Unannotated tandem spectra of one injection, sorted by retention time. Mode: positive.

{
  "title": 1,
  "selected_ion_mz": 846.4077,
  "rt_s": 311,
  "mz_values": [107.084,119.084,120.086,129.052,135.079,136.080,275.085,281.136,295.116,415.210,416.213,417.215,418.226,423.193,432.235,433.240,437.190,438.190],
  "intensity_values": [8,48,9,6,17,5,3,6,3,100,39,4,3,3,33,10,30,4]
}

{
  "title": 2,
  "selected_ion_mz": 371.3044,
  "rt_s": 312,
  "mz_values": [95.081,143.055,151.113,209.122,229.066,229.096,256.095,268.261,269.265,270.271,286.151,309.212,311.148,351.245,351.293,355.200,356.215,357.217],
  "intensity_values": [3,3,3,4,3,4,3,100,23,4,3,3,3,4,3,3,10,5]
}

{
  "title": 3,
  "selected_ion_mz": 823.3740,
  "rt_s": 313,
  "mz_values": [175.992,225.037,244.060,295.082,337.173,362.198,398.181,415.302,418.236,423.197,424.202,425.199,448.764,455.023,459.318,511.340,598.166,648.356],
  "intensity_values": [7,7,7,7,7,10,7,9,9,100,32,20,7,9,9,8,7,7]
}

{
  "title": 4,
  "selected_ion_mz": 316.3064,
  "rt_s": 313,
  "mz_values": [95.083,97.096,105.031,106.087,139.072,149.058,150.061,157.013,177.090,178.096,187.127,189.161,193.116,222.079,261.220,262.118,279.228,284.202],
  "intensity_values": [3,4,26,6,3,100,10,3,35,9,3,4,3,3,3,3,7,3]
}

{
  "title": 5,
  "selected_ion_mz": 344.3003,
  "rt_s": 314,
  "mz_values": [93.058,95.083,105.034,106.038,119.088,137.130,139.112,163.074,164.075,209.056,226.217,278.283,279.280,288.271,308.292,309.296,310.299,326.302],
  "intensity_values": [3,6,25,5,4,7,3,85,4,5,3,7,5,4,100,26,6,21]
}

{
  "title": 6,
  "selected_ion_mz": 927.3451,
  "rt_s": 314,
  "mz_values": [131.086,147.081,156.090,165.071,202.075,301.092,305.185,306.209,344.309,447.208,465.254,476.072,507.231,548.996,567.254,628.250,860.785,923.022],
  "intensity_values": [60,45,38,38,55,44,73,41,71,47,46,38,46,42,46,42,38,100]
}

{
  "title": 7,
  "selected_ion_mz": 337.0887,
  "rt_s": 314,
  "mz_values": [95.085,137.130,161.085,177.091,185.146,187.976,199.133,213.091,215.066,218.124,235.103,236.122,257.058,259.168,295.075,303.297,322.147,335.217],
  "intensity_values": [11,9,9,11,12,10,10,11,10,12,10,9,12,23,11,10,11,100]
}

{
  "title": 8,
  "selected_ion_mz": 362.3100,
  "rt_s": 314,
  "mz_values": [105.032,106.036,163.074,164.077,165.078,193.119,226.076,247.111,248.083,263.078,278.110,304.112,326.305,333.685,342.302,342.352,344.313,345.305],
  "intensity_values": [47,7,100,14,6,4,7,4,4,4,5,4,4,5,4,4,21,6]
}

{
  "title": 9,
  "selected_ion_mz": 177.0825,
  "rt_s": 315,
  "mz_values": [105.033,106.036,123.043,124.047,125.049],
  "intensity_values": [100,11,20,4,2]
}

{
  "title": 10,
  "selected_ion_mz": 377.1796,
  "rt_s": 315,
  "mz_values": [105.032,106.033,111.043,121.061,121.102,123.043,129.053,149.057,177.089,178.093,183.099,184.102,191.177,195.102,201.112,209.189,255.159,256.161],
  "intensity_values": [37,3,12,4,4,6,7,3,100,9,9,3,3,5,14,8,14,4]
}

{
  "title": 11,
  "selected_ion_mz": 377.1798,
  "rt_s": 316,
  "mz_values": [105.033,106.038,111.043,139.006,143.084,150.139,177.090,178.090,183.100,195.100,201.107,226.085,228.179,252.108,255.155,285.136,296.131,343.227],
  "intensity_values": [61,7,8,12,8,8,100,15,10,19,17,7,7,7,22,8,8,7]
}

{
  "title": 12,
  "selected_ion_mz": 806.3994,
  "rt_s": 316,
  "mz_values": [105.032,111.042,123.042,129.052,177.090,178.092,201.111,273.167,274.169,377.194,395.205,396.208,397.211,412.230,413.233,414.178,417.187,418.190],
  "intensity_values": [12,4,4,2,100,8,4,10,2,10,90,22,3,28,6,3,99,3]
}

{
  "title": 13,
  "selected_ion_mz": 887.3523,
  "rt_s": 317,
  "mz_values": [111.042,155.068,173.078,217.104,385.144,417.182,455.189,496.139,525.230,601.243,671.285,742.431,743.302,866.407,867.411,883.432,884.433,885.433],
  "intensity_values": [18,92,34,15,18,17,19,17,20,16,27,16,22,48,24,100,100,25]
}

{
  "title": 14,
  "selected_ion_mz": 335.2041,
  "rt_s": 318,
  "mz_values": [95.085,105.031,106.037,149.057,150.061,151.113,161.155,177.038,191.146,209.056,214.128,229.105,248.089,264.126,267.059,293.176,294.235,295.177],
  "intensity_values": [26,26,32,100,93,41,30,26,32,29,28,32,32,28,33,28,29,28]
}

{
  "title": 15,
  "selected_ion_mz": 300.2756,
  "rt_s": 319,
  "mz_values": [96.080,97.065,105.032,106.034,123.042,151.113,177.088,184.203,209.114,211.195,212.210,239.244,240.233,252.264,261.109,264.265,282.278,283.281],
  "intensity_values": [3,3,9,3,3,3,8,3,3,4,4,4,3,10,6,8,100,33]
}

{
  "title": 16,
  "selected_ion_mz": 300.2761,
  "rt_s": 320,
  "mz_values": [105.068,114.097,139.112,145.084,163.079,177.088,181.157,206.086,239.234,257.246,263.201,264.269,273.149,280.126,281.206,282.280,283.280,292.159],
  "intensity_values": [17,9,9,9,10,24,10,10,9,25,9,9,10,9,18,100,28,11]
}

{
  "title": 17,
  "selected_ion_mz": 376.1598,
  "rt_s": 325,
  "mz_values": [105.032,106.035,149.059,150.062,337.104],
  "intensity_values": [28,3,100,11,4]
}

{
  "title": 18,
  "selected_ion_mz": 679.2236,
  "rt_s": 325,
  "mz_values": [105.033,149.057,163.074,164.078,334.148,337.046,337.102,338.107,339.105,343.153,344.160,365.134,365.189,366.137,367.133,421.659,483.305,644.379],
  "intensity_values": [3,3,2,5,2,3,61,14,4,2,3,100,3,27,4,2,3,3]
}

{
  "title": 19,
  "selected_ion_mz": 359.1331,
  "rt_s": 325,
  "mz_values": [105.033,106.036,149.058,150.063,151.106,163.074,163.115,164.077,343.251],
  "intensity_values": [45,3,100,8,3,56,2,6,3]
}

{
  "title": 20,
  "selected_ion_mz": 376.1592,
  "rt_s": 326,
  "mz_values": [105.032,106.035,149.058,150.063,337.102,338.106],
  "intensity_values": [16,4,100,9,12,2]
}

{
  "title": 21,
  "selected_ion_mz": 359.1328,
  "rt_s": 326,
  "mz_values": [105.033,106.035,133.100,141.134,149.057,150.059,161.122,163.074,164.078,190.121,209.147,220.104,245.068,299.026,307.264,319.166,321.097,327.166],
  "intensity_values": [44,4,4,2,41,3,2,100,11,3,2,3,2,2,2,2,4,2]
}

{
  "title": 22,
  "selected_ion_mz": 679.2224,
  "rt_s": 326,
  "mz_values": [95.052,115.056,203.142,223.144,250.963,259.088,337.102,337.239,338.104,339.104,343.154,347.210,365.049,365.087,365.134,366.136,367.141,677.380],
  "intensity_values": [2,2,2,2,2,2,45,2,14,6,3,2,2,2,100,29,6,3]
}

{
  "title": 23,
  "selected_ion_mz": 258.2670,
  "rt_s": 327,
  "mz_values": [105.070,107.087,109.100,117.094,123.042,125.096,143.104,163.073,164.078,165.076,171.099,189.110,191.055,217.082,225.203,240.128,240.269,256.260],
  "intensity_values": [27,26,27,25,25,41,28,100,80,44,38,38,25,39,27,27,75,29]
}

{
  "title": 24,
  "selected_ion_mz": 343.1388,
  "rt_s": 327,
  "mz_values": [91.060,105.032,106.035,111.082,125.093,143.944,163.074,164.078,165.078,227.129,244.125,253.106,280.936,291.232,324.084,327.252,340.249,341.248],
  "intensity_values": [4,53,4,4,4,4,100,16,6,5,4,4,4,4,4,4,5,7]
}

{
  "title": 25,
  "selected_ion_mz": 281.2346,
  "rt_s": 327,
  "mz_values": [95.082,97.100,105.031,112.118,119.082,121.098,125.129,133.104,135.116,149.021,149.058,155.140,163.145,167.140,179.143,245.225,247.098,263.231],
  "intensity_values": [10,13,16,10,12,13,12,13,14,13,100,11,9,10,12,13,9,10]
}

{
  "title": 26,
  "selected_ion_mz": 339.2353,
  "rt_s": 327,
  "mz_values": [105.031,163.076,337.103,337.237],
  "intensity_values": [3,3,100,2]
}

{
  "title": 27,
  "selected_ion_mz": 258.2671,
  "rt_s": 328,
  "mz_values": [105.034,117.088,121.099,125.092,129.092,151.110,163.074,165.083,165.129,171.100,189.111,197.185,217.081,225.185,240.267,241.270,243.120,256.265],
  "intensity_values": [34,27,24,42,23,24,100,29,23,57,23,28,30,46,74,30,24,35]
}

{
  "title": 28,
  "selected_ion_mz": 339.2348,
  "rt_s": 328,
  "mz_values": [149.057,163.073,248.127,251.181,265.136,283.143,319.260,337.103,337.154],
  "intensity_values": [2,3,2,3,2,3,2,100,2]
}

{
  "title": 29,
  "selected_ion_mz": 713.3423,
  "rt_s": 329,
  "mz_values": [111.043,129.053,149.059,201.109,202.110,273.167,274.172,365.172,401.211,402.230,441.209,442.209,495.258,641.310,674.378,675.383,710.416,711.414],
  "intensity_values": [75,47,34,45,35,60,44,33,54,36,100,45,42,49,62,73,42,36]
}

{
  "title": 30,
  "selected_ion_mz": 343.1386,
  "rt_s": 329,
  "mz_values": [105.032,106.035,135.043,143.078,158.929,163.074,164.075,201.036,201.124,205.119,205.182,228.134,242.113,253.217,271.222,282.275,291.189,299.253],
  "intensity_values": [36,15,4,4,3,100,5,4,3,3,4,4,3,4,6,6,4,4]
}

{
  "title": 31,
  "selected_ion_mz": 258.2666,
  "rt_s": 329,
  "mz_values": [99.039,105.032,109.102,151.108,163.073,164.076,187.241,207.137,217.089,235.993,241.066,241.217,241.273,246.014,256.254],
  "intensity_values": [18,48,20,19,100,40,24,20,19,23,18,19,22,22,35]
}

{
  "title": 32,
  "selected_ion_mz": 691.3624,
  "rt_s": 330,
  "mz_values": [101.059,111.042,112.046,129.053,201.110,202.114,255.159,273.168,274.172,401.216,402.217,473.272,474.276,601.321,602.323,673.377,674.381,675.383],
  "intensity_values": [12,54,9,16,44,8,7,100,14,61,17,40,17,61,19,59,20,7]
}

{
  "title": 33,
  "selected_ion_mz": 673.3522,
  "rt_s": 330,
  "mz_values": [93.068,101.058,105.032,111.043,129.053,149.060,163.073,164.078,183.099,201.108,273.167,305.837,309.061,315.125,316.134,343.150,449.278,569.835],
  "intensity_values": [23,21,18,63,30,70,100,33,16,43,92,17,20,20,23,16,18,18]
}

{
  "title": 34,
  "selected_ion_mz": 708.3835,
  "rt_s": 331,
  "mz_values": [101.059,111.043,129.052,201.111,273.167,274.173,365.134,366.140,401.216,402.215,411.230,473.270,601.320,602.327,673.380,674.374,691.390,692.394],
  "intensity_values": [23,48,23,57,88,17,100,27,58,29,15,48,40,20,79,61,33,14]
}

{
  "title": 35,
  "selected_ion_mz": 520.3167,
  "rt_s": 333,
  "mz_values": [105.032,109.098,124.998,137.133,146.108,149.058,163.077,173.113,184.073,185.073,185.133,193.082,221.114,231.120,233.078,293.099,313.171,507.511],
  "intensity_values": [11,7,20,7,7,54,29,7,100,9,7,14,9,7,8,31,7,7]
}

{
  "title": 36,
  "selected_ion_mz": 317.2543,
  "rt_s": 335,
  "mz_values": [105.033,123.115,125.132,133.101,137.093,139.147,149.058,150.062,153.067,155.105,155.138,177.089,197.182,245.224,263.231,279.195,282.252,289.176],
  "intensity_values": [56,10,9,14,13,9,100,18,11,9,12,78,11,11,20,13,13,9]
}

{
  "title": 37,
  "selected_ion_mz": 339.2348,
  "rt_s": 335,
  "mz_values": [105.031,121.020,125.051,135.112,141.956,163.074,169.077,219.212,229.105,245.058,295.082,307.888,308.667,323.220,325.205,331.669,337.103,337.228],
  "intensity_values": [3,3,3,3,3,3,3,3,4,3,3,3,3,4,3,4,100,6]
}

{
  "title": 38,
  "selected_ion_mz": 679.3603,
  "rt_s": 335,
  "mz_values": [121.101,163.079,164.150,245.223,263.239,337.104,337.272,338.105,355.281,365.134,366.138,371.186,528.955,645.365,659.355,676.378,677.346,677.422],
  "intensity_values": [5,6,8,8,19,51,10,17,19,100,18,5,5,5,5,5,6,5]
}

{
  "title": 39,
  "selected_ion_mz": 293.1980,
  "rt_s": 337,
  "mz_values": [97.064,99.046,111.009,117.065,135.074,135.114,141.091,143.082,151.110,161.132,177.123,220.101,223.130,229.054,247.206,260.135,275.201,291.192],
  "intensity_values": [11,12,11,11,11,10,14,15,100,14,23,16,19,11,34,11,14,11]
}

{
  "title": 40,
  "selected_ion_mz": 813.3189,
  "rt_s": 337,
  "mz_values": [91.055,95.083,132.090,145.062,145.098,183.113,195.113,223.988,251.180,303.674,304.292,371.040,521.092,542.053,651.336,732.345,810.427,810.490],
  "intensity_values": [56,52,52,46,100,50,60,50,77,48,50,46,52,48,52,65,52,50]
}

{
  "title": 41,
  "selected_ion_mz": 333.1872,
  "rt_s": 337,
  "mz_values": [97.966,105.032,106.036,149.058,150.060,180.186,184.139,218.071,233.086,238.102,244.116,257.171,267.029,279.233,314.048,315.200,316.183,325.155],
  "intensity_values": [3,29,3,100,15,3,3,3,3,3,3,3,4,3,3,5,3,3]
}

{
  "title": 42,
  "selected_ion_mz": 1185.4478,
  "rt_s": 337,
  "mz_values": [105.072,145.099,167.082,193.094,219.113,245.132,707.343,825.372,945.401,946.411,1005.416,1005.443,1006.423,1065.440,1066.435,1180.530,1181.552,1182.536],
  "intensity_values": [76,71,68,59,71,56,64,78,63,56,81,66,100,98,63,78,66,76]
}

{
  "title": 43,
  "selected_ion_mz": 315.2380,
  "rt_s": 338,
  "mz_values": [105.032,106.034,107.081,141.126,149.058,149.134,150.061,151.025,167.144,177.088,185.133,187.108,243.214,257.133,279.228,301.185,313.164,313.217],
  "intensity_values": [53,7,5,12,100,5,15,4,4,24,5,7,6,5,7,5,7,5]
}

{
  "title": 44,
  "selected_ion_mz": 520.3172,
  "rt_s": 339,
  "mz_values": [104.105,105.031,117.089,124.999,163.074,184.072,186.080,221.115,237.235,265.105,292.196,323.156,369.125,427.165,502.332,507.503,517.310,518.319],
  "intensity_values": [26,11,17,27,62,100,8,9,8,11,7,9,11,12,23,11,8,10]
}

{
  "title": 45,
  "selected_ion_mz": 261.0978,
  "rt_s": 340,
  "mz_values": [109.100,110.054,112.082,113.058,123.115,143.100,170.003,177.030,185.149,203.176,208.148,220.034,223.091,243.228,244.194,259.094,259.267],
  "intensity_values": [54,54,67,95,49,100,51,51,69,67,72,56,62,56,56,51,62]
}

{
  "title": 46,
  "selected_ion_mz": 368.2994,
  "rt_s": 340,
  "mz_values": [93.066,106.085,109.100,129.053,202.120,222.168,237.036,237.072,262.130,283.135,307.261,308.269,321.266,330.193,343.172,365.133,366.134,366.206],
  "intensity_values": [8,10,12,8,8,8,10,9,9,8,46,12,8,8,8,17,100,8]
}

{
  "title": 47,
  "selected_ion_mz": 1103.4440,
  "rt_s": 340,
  "mz_values": [93.072,125.053,129.069,133.102,155.076,155.103,195.143,228.092,245.048,397.308,449.222,551.328,559.248,983.449,1099.450,1099.513,1100.469,1101.469],
  "intensity_values": [42,38,54,37,35,37,38,35,35,37,46,37,38,37,38,100,62,58]
}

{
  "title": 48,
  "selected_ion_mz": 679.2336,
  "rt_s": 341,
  "mz_values": [125.055,171.103,191.148,280.179,337.101,338.110,339.107,351.119,365.133,365.226,366.086,366.138,367.094,381.157,530.281,560.109,643.484,665.727],
  "intensity_values": [4,3,3,3,61,6,6,15,100,7,4,16,3,4,4,3,3,3]
}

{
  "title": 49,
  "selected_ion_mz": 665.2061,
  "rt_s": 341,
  "mz_values": [115.039,119.048,131.085,162.988,190.124,208.137,232.124,322.214,326.202,337.102,338.106,351.116,351.684,352.122,365.133,366.135,607.318,663.389],
  "intensity_values": [10,10,11,10,10,11,10,10,10,48,21,100,10,55,48,32,11,12]
}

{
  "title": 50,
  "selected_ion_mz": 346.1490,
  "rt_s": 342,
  "mz_values": [91.052,96.041,105.031,106.038,119.047,149.059,150.063,163.074,164.077,191.115,201.093,201.125,215.092,237.219,261.156,303.044,327.257,329.276],
  "intensity_values": [6,6,23,6,26,25,14,100,15,6,7,6,9,5,6,5,6,9]
}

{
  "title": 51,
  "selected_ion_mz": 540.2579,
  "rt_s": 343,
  "mz_values": [101.059,105.031,111.043,123.043,129.052,177.090,178.094,201.110,202.115,272.220,377.194,378.198,395.204,401.215,402.214,505.239,506.244,523.254],
  "intensity_values": [3,13,6,4,4,100,9,40,5,13,46,10,9,13,3,13,4,8]
}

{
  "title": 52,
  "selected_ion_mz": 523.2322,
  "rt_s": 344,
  "mz_values": [105.031,111.045,123.042,147.068,177.089,178.092,201.111,202.113,249.149,261.108,273.171,377.194,378.196,379.204,401.212,402.211,491.255,505.239],
  "intensity_values": [26,5,6,3,100,19,65,4,3,3,4,58,13,3,19,10,3,10]
}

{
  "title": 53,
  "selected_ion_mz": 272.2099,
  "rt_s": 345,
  "mz_values": [90.054,91.056,95.084,97.100,109.059,109.098,123.116,124.117,151.115,165.162,166.168,183.173,184.174,222.141,227.222,229.217,248.234,254.208],
  "intensity_values": [87,13,54,9,8,16,30,9,9,19,12,100,12,9,9,12,9,14]
}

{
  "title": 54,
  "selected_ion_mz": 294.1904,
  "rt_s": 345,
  "mz_values": [106.034,125.091,147.114,153.027,155.110,177.090,187.145,194.120,195.108,195.936,200.172,209.076,237.154,237.241,250.224,259.211,261.149,277.208],
  "intensity_values": [62,54,76,92,65,59,54,59,68,62,57,59,59,62,57,70,59,100]
}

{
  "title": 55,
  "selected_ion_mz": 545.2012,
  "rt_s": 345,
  "mz_values": [95.084,105.031,137.100,165.032,272.221,273.222,279.933,297.124,317.011,331.188,337.102,338.103,345.197,411.276,438.159,485.238,507.367,543.211],
  "intensity_values": [17,17,18,17,100,38,20,17,17,20,57,41,18,19,18,18,23,18]
}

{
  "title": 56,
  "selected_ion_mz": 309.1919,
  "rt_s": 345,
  "mz_values": [107.081,109.073,124.048,127.109,129.073,131.080,157.070,165.124,193.121,194.124,198.093,249.083,263.189,264.207,267.153,275.197,291.194,293.209],
  "intensity_values": [4,5,4,4,4,4,4,4,100,18,4,4,4,4,5,5,9,8]
}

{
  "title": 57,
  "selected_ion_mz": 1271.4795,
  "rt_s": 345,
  "mz_values": [198.138,239.141,259.142,286.158,343.206,421.339,550.296,597.476,851.379,911.386,971.421,972.445,1031.447,1092.466,1151.493,1211.503,1267.603,1268.604],
  "intensity_values": [39,36,45,34,45,33,33,30,78,30,89,37,64,31,100,65,33,48]
}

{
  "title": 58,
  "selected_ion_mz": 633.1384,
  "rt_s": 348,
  "mz_values": [105.031,129.062,153.086,306.139,307.091,307.193,308.095,309.167,327.077,329.072,337.105,349.057,350.064,351.067,355.674,367.068,368.074,468.127],
  "intensity_values": [5,4,3,4,100,4,25,5,7,5,6,72,9,8,4,9,4,4]
}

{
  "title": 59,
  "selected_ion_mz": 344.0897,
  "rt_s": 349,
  "mz_values": [105.032,152.060,153.066,163.073,164.077,168.054,215.025,228.091,233.037,327.076,328.080,329.082],
  "intensity_values": [7,7,3,21,5,3,2,3,2,100,17,3]
}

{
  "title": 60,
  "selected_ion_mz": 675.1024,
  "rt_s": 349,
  "mz_values": [149.058,163.073,211.148,315.114,327.077,328.079,329.082,337.100,343.150,349.057,349.161,349.229,350.061,351.061,365.133,367.069,638.386,639.422],
  "intensity_values": [15,20,11,9,11,15,10,18,7,100,7,11,18,7,44,9,6,7]
}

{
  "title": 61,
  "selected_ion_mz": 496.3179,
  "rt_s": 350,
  "mz_values": [104.107,111.076,113.096,125.000,149.060,163.021,184.072,253.207,279.222,296.199,303.199,336.250,337.102,362.689,417.671,459.292,478.326,479.317],
  "intensity_values": [71,21,19,64,21,19,100,22,26,21,24,21,60,26,20,21,60,31]
}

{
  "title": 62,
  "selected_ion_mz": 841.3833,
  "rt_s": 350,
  "mz_values": [133.100,146.074,201.109,202.115,228.083,258.096,291.157,337.224,358.235,383.194,445.371,569.256,570.253,660.869,732.352,805.342,837.464,839.437],
  "intensity_values": [35,32,100,51,35,35,36,32,39,32,35,46,39,49,33,39,38,54]
}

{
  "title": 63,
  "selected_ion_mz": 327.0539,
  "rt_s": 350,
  "mz_values": [123.113,125.135,149.130,152.057,168.056,185.006,226.082,233.035,265.252,273.182,280.303,285.278,292.296,293.208,307.253,310.308,325.194,325.295],
  "intensity_values": [14,13,15,35,21,16,16,31,17,14,15,20,15,20,30,100,15,16]
}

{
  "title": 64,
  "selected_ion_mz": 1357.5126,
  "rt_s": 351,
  "mz_values": [133.098,185.117,337.105,393.263,736.371,877.376,1177.468,1177.515,1178.498,1179.530,1237.526,1238.528,1297.549,1298.541,1352.585,1352.651,1353.616,1354.625],
  "intensity_values": [46,46,54,49,49,53,54,59,49,58,61,59,100,73,49,49,58,47]
}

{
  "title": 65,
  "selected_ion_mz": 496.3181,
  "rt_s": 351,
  "mz_values": [93.072,104.106,121.031,124.998,145.103,178.998,183.217,184.071,261.107,337.110,337.688,338.105,369.155,463.332,477.310,478.322,479.329,494.408],
  "intensity_values": [17,89,20,29,21,18,19,100,48,49,19,20,17,21,20,27,20,17]
}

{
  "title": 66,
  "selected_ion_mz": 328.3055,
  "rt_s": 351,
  "mz_values": [95.060,119.081,131.107,147.114,151.054,161.100,165.053,233.040,276.197,281.312,285.276,291.202,292.294,295.222,301.133,310.307,311.312,312.311],
  "intensity_values": [9,8,7,7,7,8,7,7,7,12,12,7,8,11,7,100,18,14]
}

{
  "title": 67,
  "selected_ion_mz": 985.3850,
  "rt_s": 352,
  "mz_values": [91.052,105.068,131.087,159.112,181.095,211.145,221.130,233.136,236.149,247.145,363.226,364.235,423.253,484.265,565.277,625.294,745.331,981.467],
  "intensity_values": [71,72,52,60,52,71,66,52,62,64,84,66,57,62,71,55,52,100]
}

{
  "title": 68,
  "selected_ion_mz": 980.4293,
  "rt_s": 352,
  "mz_values": [105.068,107.086,117.069,141.067,167.082,169.102,185.133,193.096,194.109,244.128,249.162,365.238,423.244,447.249,472.763,903.423,904.433,978.485],
  "intensity_values": [54,53,36,54,51,40,49,39,49,39,53,44,51,43,39,100,40,38]
}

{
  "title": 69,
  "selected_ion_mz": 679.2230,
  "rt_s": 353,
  "mz_values": [90.023,105.048,133.082,151.105,221.136,227.070,317.174,337.104,338.104,339.108,340.108,365.135,366.137,367.145,382.234,497.325,643.419,677.423],
  "intensity_values": [4,3,3,3,4,4,4,60,7,3,3,100,24,5,4,4,4,4]
}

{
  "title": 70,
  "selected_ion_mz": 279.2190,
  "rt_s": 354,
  "mz_values": [95.084,109.102,123.116,124.118,135.115,137.131,145.100,151.147,163.145,173.129,177.126,191.140,195.138,209.153,210.159,217.193,223.170,243.205],
  "intensity_values": [61,92,100,43,35,98,31,40,34,54,31,34,56,40,33,32,46,31]
}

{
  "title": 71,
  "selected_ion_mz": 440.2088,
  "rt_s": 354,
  "mz_values": [101.059,105.031,121.101,123.039,135.103,177.089,178.093,215.034,219.091,255.170,274.927,279.229,301.163,302.164,340.108,415.197,423.199,429.678],
  "intensity_values": [18,17,7,14,10,100,15,8,8,7,7,7,22,18,8,8,9,8]
}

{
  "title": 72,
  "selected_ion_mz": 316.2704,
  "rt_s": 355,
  "mz_values": [88.073,91.052,97.063,105.032,105.068,106.085,107.087,149.058,150.064,152.062,163.077,245.223,255.231,256.231,273.268,288.109,295.157,298.272],
  "intensity_values": [4,4,4,13,4,100,5,75,8,4,4,4,26,11,5,5,5,13]
}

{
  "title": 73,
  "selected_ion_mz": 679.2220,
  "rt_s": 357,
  "mz_values": [105.030,125.055,149.060,150.098,157.095,293.191,335.213,337.103,338.105,339.104,364.715,365.133,366.136,367.141,447.266,605.384,611.347,667.402],
  "intensity_values": [4,3,3,3,4,4,3,100,20,3,3,69,24,4,3,3,3,3]
}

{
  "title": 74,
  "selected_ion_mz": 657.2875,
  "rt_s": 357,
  "mz_values": [105.068,115.065,137.130,151.105,163.073,164.074,215.145,228.095,233.195,319.188,337.098,365.133,366.136,367.136,453.349,605.417,623.435,641.431],
  "intensity_values": [8,8,14,12,19,10,9,8,10,11,9,100,29,11,11,11,17,11]
}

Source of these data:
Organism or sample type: Homo sapiens
Mass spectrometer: maXis
Material: skin swab
Dataset: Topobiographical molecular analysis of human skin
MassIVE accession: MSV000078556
